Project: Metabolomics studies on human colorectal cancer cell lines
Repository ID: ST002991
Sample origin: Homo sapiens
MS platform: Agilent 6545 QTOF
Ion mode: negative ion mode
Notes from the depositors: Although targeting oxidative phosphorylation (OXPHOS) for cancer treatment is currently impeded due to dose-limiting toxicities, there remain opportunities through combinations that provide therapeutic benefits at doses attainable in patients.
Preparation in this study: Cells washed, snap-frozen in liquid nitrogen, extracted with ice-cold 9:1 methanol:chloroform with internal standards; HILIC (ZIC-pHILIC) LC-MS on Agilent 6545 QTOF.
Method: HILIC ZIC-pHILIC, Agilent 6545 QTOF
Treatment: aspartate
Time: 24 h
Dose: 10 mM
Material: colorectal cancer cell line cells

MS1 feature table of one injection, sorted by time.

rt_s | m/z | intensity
1820 | 634.075 | 5.4e3
1820 | 291.160 | 4.5e3
1820 | 303.114 | 2.1e3
1820 | 526.120 | 2.1e3
1820 | 770.805 | 2.1e3
1821 | 483.882 | 5.4e3
1821 | 191.018 | 3.0e3
1821 | 769.806 | 1.9e3
1822 | 444.994 | 7.9e3
1822 | 709.097 | 2.1e3
1823 | 1016.133 | 2.4e3
1824 | 242.981 | 2.0e3
1825 | 250.977 | 3.5e3
1826 | 283.283 | 4.9e3
1826 | 256.236 | 3.0e3
1827 | 254.014 | 2.1e3
1828 | 301.931 | 2.5e3
1828 | 86.000 | 8.6e3
1828 | 594.989 | 2.8e3
1828 | 380.928 | 2.3e3
1829 | 234.985 | 1.9e3
1830 | 528.886 | 2.1e3
1830 | 345.939 | 2.5e3
1830 | 433.091 | 2.0e3
1831 | 424.912 | 2.6e3
1831 | 302.949 | 2.2e3
1831 | 508.068 | 1.9e3
1832 | 141.924 | 2.4e3
1832 | 405.906 | 2.3e3
1832 | 644.988 | 2.5e3
1833 | 508.060 | 2.0e3
1834 | 981.011 | 3.7e3
1834 | 603.988 | 3.0e3
1834 | 419.079 | 2.9e3
1834 | 498.978 | 3.8e3
1835 | 344.064 | 3.2e3
1836 | 434.124 | 5.1e3
1836 | 376.031 | 2.0e3
1836 | 444.994 | 4.1e3
1837 | 326.051 | 2.6e3
1837 | 581.959 | 2.5e3
1838 | 469.944 | 3.2e3
1840 | 269.012 | 2.8e3
1840 | 794.950 | 5.6e3
1840 | 436.110 | 5.2e3
1840 | 544.992 | 4.0e3
1840 | 379.931 | 2.2e3
1841 | 247.453 | 4.5e3
1841 | 372.098 | 2.4e3
1841 | 717.101 | 2.2e3
1842 | 163.988 | 5.6e3
1842 | 353.100 | 3.6e3
1842 | 238.127 | 2.2e3
1843 | 828.990 | 3.1e3
1843 | 166.070 | 2.3e3
1843 | 251.049 | 2.6e3
1844 | 164.003 | 3.4e3
1844 | 357.931 | 2.3e3
1845 | 498.978 | 2.9e3
1846 | 164.999 | 5.1e3
1846 | 189.031 | 3.1e3
1846 | 312.171 | 2.5e3
1847 | 331.000 | 2.9e3
1847 | 594.988 | 2.8e3
1847 | 302.948 | 2.3e3
1847 | 258.940 | 2.2e3
1847 | 599.154 | 2.0e3
1847 | 380.998 | 2.0e3
1848 | 599.598 | 2.3e3
1849 | 346.935 | 2.7e3
1849 | 345.938 | 1.9e3
1849 | 208.991 | 2.1e3
1849 | 451.102 | 2.1e3
1850 | 644.959 | 4.5e3
1851 | 247.459 | 4.5e3
1851 | 326.051 | 3.2e3
1851 | 109.934 | 2.0e3
1852 | 416.111 | 4.4e3
1853 | 938.004 | 3.5e3
1853 | 433.091 | 2.5e3
1853 | 508.064 | 2.1e3
1854 | 120.053 | 5.2e3
1854 | 799.134 | 4.2e3
1855 | 346.938 | 2.5e3
1855 | 239.158 | 2.4e3
1855 | 391.115 | 1.9e3
1855 | 87.007 | 3.7e3
1855 | 262.988 | 3.0e3
1855 | 331.001 | 2.7e3
1856 | 433.068 | 4.4e3
1856 | 251.031 | 4.2e3
1856 | 844.946 | 3.6e3
1856 | 250.995 | 1.9e3
1857 | 86.011 | 5.2e3
1857 | 807.990 | 2.9e3
1857 | 507.564 | 2.0e3
1858 | 616.064 | 4.7e3
1858 | 240.999 | 2.4e3
1859 | 444.996 | 4.1e3
1859 | 245.918 | 2.6e3
1859 | 394.998 | 3.9e3
1860 | 560.900 | 4.4e3
1860 | 220.937 | 2.4e3
1860 | 135.985 | 2.1e3
1861 | 694.957 | 4.9e3
1861 | 138.020 | 2.8e3
1861 | 111.013 | 2.2e3
1911 | 417.095 | 3.5e3
1919 | 126.904 | 2.6e3
1919 | 86.000 | 2.2e3
1919 | 253.017 | 2.1e3
